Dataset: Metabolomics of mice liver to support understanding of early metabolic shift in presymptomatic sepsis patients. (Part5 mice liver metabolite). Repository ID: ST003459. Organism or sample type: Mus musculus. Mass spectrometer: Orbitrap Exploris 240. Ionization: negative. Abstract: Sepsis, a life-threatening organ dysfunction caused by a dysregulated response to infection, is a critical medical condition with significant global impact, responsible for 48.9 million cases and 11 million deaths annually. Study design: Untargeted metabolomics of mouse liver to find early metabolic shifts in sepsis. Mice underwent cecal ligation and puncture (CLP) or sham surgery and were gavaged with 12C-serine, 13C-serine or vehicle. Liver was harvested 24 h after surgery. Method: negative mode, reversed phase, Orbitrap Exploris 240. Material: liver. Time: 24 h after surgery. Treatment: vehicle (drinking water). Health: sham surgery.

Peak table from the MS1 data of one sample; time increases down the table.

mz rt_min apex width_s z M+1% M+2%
252.916 2.03 4.3e4 4 - - -
496.790 2.03 4.3e4 13 1 27 -
285.853 2.03 4.2e4 4 - - -
220.909 2.03 4.0e4 4 - - -
352.854 2.03 4.0e4 4 - - -
463.794 2.03 3.9e4 4 - - -
240.872 2.03 3.6e4 4 - - -
242.887 2.03 3.6e4 4 - - -
179.842 2.03 3.6e4 4 - - -
101.934 2.03 3.4e4 4 - - -
309.856 2.03 3.4e4 4 - - -
179.936 2.05 9.9e4 5 - - -
133.907 2.05 7.2e4 4 - - -
102.934 2.05 7.1e4 49 - - -
656.715 2.05 6.8e4 3 1 31 -
236.929 2.05 6.7e4 5 - - -
91.912 2.05 5.7e4 4 - - -
338.859 2.05 5.3e4 29 - - -
141.912 2.05 4.1e4 4 - - -
103.920 2.05 3.8e4 6 - - -
155.910 2.05 3.4e4 4 - - -
187.072 2.06 1.2e5 4 - - -
249.055 2.07 4.5e4 3 - - -
99.926 2.08 2.2e5 3 - - -
225.958 2.08 2.0e5 3 - - -
245.966 2.08 1.8e5 2 - - -
183.947 2.08 1.8e5 4 - - -
174.962 2.08 1.2e5 2 - - -
172.947 2.08 7.6e4 7 - - -
115.021 2.08 6.0e4 5 - - -
432.917 2.08 5.6e4 3 - - -
127.957 2.08 5.5e4 4 - - -
228.936 2.08 4.1e4 4 - - -
196.957 2.08 3.6e4 5 - - -
187.978 2.10 2.2e5 4 - - -
229.952 2.10 2.0e5 4 - - -
188.949 2.10 1.9e5 4 - - -
268.978 2.10 1.8e5 4 1 10 -
144.959 2.10 1.5e5 4 - - -
313.004 2.10 1.5e5 3 - - -
229.972 2.10 1.4e5 4 - - -
203.014 2.10 1.2e5 4 - - -
180.917 2.10 1.1e5 4 - - -
185.963 2.10 9.6e4 4 - - -
227.973 2.10 9.5e4 3 - - -
464.943 2.10 9.2e4 4 1 29 -
87.009 2.10 8.7e4 4 - - -
376.927 2.10 8.3e4 4 - - -
375.918 2.10 8.0e4 4 - - -
221.012 2.10 7.2e4 3 - - -
201.038 2.10 5.6e4 3 - - -
214.897 2.10 5.2e4 4 - - -
71.014 2.10 4.9e4 4 - - -
143.952 2.10 4.3e4 8 - - -
411.895 2.10 3.7e4 3 - - -
216.894 2.10 3.5e4 4 - - -
236.971 2.10 3.3e4 3 - - -
332.900 2.11 1.5e5 4 - - -
420.916 2.11 1.5e5 5 1 30 -
377.898 2.11 1.0e5 5 1 11 35
392.885 2.11 7.8e4 6 1 23 -
410.887 2.11 6.6e4 5 - - -
535.830 2.11 6.5e4 5 1 35 -
267.944 2.11 6.1e4 5 - - -
188.921 2.11 5.6e4 5 - - -
367.869 2.11 5.2e4 5 - - -
390.906 2.11 4.1e4 4 - - -
334.900 2.11 3.9e4 4 - - -
322.872 2.11 3.8e4 5 - - -
346.880 2.12 2.1e5 5 1 14 -
233.947 2.12 1.4e5 8 - - -
189.957 2.12 6.0e4 8 - - -
344.885 2.12 3.7e4 5 - - -
273.901 2.12 3.6e4 7 - - -
336.880 2.12 3.6e4 8 - - -
215.886 2.13 1.7e5 9 - - -
223.918 2.13 1.7e5 8 - - -
262.909 2.13 9.4e4 8 - - -
334.880 2.13 8.2e4 8 - - -
169.899 2.13 7.4e4 8 - - -
422.896 2.13 7.3e4 5 - - -
259.910 2.13 7.2e4 8 - - -
179.928 2.13 7.2e4 8 - - -
260.909 2.13 7.0e4 8 - - -
256.911 2.13 6.0e4 8 - - -
225.915 2.13 4.8e4 9 - - -
264.912 2.13 4.5e4 5 - - -
537.809 2.13 4.2e4 6 1 24 -
261.910 2.13 4.2e4 8 - - -
175.942 2.13 3.9e4 11 - - -
258.909 2.13 3.7e4 7 - - -
201.958 2.15 1.8e5 6 - - -
171.896 2.15 4.9e4 8 - - -
412.867 2.15 4.8e4 4 - - -
169.952 2.15 3.3e4 8 - - -
244.130 2.16 1.1e5 4 - - -
157.968 2.16 1.0e5 7 - - -
379.877 2.16 6.9e4 8 - - -
350.875 2.16 4.3e4 5 - - -
369.848 2.17 6.1e4 6 - - -
101.934 2.18 4.1e4 5 - - -
341.984 2.20 4.4e4 5 - - -
352.013 2.20 3.9e4 4 - - -
217.119 2.21 1.9e5 5 1 11 -
119.908 2.25 5.2e4 11 - - -
463.794 2.27 5.3e4 99 - - -
315.864 2.29 4.3e4 50 - - -
129.867 2.30 1.3e5 12 - - -
123.878 2.30 1.0e5 16 - - -
285.853 2.30 3.9e4 16 - - -
179.842 2.31 4.0e4 74 - - -
197.808 2.32 9.4e4 17 - - -
134.988 2.32 8.8e4 141 - - -
256.955 2.32 7.0e4 23 - - -
187.861 2.32 5.7e4 4 - - -
336.992 2.32 3.6e4 3 - - -
148.044 2.34 2.0e5 4 - - -
272.909 2.34 1.4e5 3 - - -
282.937 2.34 1.3e5 3 - - -
360.954 2.34 1.2e5 3 - - -
293.975 2.34 1.2e5 4 - - -
396.012 2.34 1.1e5 3 1 23 -
451.905 2.34 8.8e4 3 - - -
274.906 2.34 8.6e4 3 - - -
195.811 2.34 8.3e4 18 - - -
248.976 2.34 8.2e4 3 - - -
614.838 2.34 7.7e4 3 1 26 -
170.833 2.34 6.9e4 7 - - -
310.882 2.34 6.4e4 3 - - -
301.982 2.34 6.2e4 3 - - -
308.885 2.34 6.1e4 3 - - -
284.934 2.34 5.9e4 3 - - -
164.836 2.34 5.5e4 12 - - -
350.925 2.34 5.3e4 3 - - -
283.946 2.34 4.8e4 3 - - -
172.830 2.34 4.6e4 5 - - -
338.971 2.34 4.4e4 3 - - -
199.805 2.34 4.3e4 73 - - -
168.836 2.34 4.2e4 9 - - -
406.959 2.34 4.1e4 3 - - -
238.948 2.34 4.0e4 3 - - -
203.889 2.34 3.8e4 11 - - -
410.902 2.34 3.8e4 4 - - -
305.944 2.34 3.5e4 3 - - -
160.842 2.35 2.0e5 5 - - -
157.872 2.35 1.8e5 5 - - -
136.863 2.35 1.1e5 10 - - -
183.848 2.35 4.8e4 4 - - -
159.869 2.35 4.2e4 5 - - -
221.842 2.36 1.2e5 113 - - -
212.882 2.36 3.3e4 8 - - -
129.867 2.37 1.6e5 7 - - -
295.903 2.40 3.7e4 4 - - -
305.932 2.40 3.4e4 4 - - -
235.076 2.41 3.7e4 4 - - -
116.928 2.42 2.2e5 5 - - -
145.941 2.45 5.0e4 16 - - -
359.996 2.48 8.4e4 4 - - -
358.988 2.48 8.2e4 5 - - -
258.182 2.48 7.5e4 5 - - -
219.845 2.50 1.7e5 113 - - -
257.819 2.50 6.3e4 73 - - -
265.851 2.50 4.4e4 112 - - -
173.876 2.51 3.5e4 8 - - -
144.923 2.52 2.3e5 3 - - -
173.926 2.52 2.1e5 3 - - -
119.907 2.52 1.7e5 3 - - -
85.947 2.52 1.4e5 4 - - -
101.934 2.52 9.4e4 3 - - -
91.912 2.52 8.7e4 128 - - -
115.921 2.52 8.1e4 4 - - -
171.947 2.52 6.8e4 3 - - -
163.897 2.52 6.3e4 3 - - -
99.926 2.52 5.6e4 3 - - -
130.936 2.52 5.5e4 3 - - -
134.895 2.52 5.2e4 3 - - -
98.939 2.52 4.4e4 4 - - -
158.939 2.52 4.0e4 4 - - -
121.905 2.52 3.9e4 5 - - -
147.947 2.52 3.6e4 4 - - -
261.851 2.52 3.4e4 5 - - -
123.902 2.55 1.7e5 35 - - -
145.941 2.55 4.4e4 4 - - -
216.870 2.56 3.8e4 26 - - -
136.863 2.61 9.3e4 26 - - -
288.877 2.62 1.8e5 4 1 5 88
298.906 2.62 1.4e5 4 1 9 60
227.960 2.62 8.6e4 4 - - -
217.931 2.62 7.2e4 4 - - -
234.934 2.62 6.5e4 5 - - -
262.015 2.62 6.2e4 4 - - -
309.990 2.62 5.9e4 4 - - -
208.910 2.62 5.8e4 4 - - -
244.963 2.62 5.5e4 5 - - -
220.936 2.62 5.1e4 4 - - -
292.871 2.62 5.1e4 5 - - -
373.890 2.62 4.6e4 5 - - -
290.010 2.62 4.4e4 4 - - -
275.907 2.62 4.2e4 5 - - -
159.869 2.62 4.0e4 10 - - -
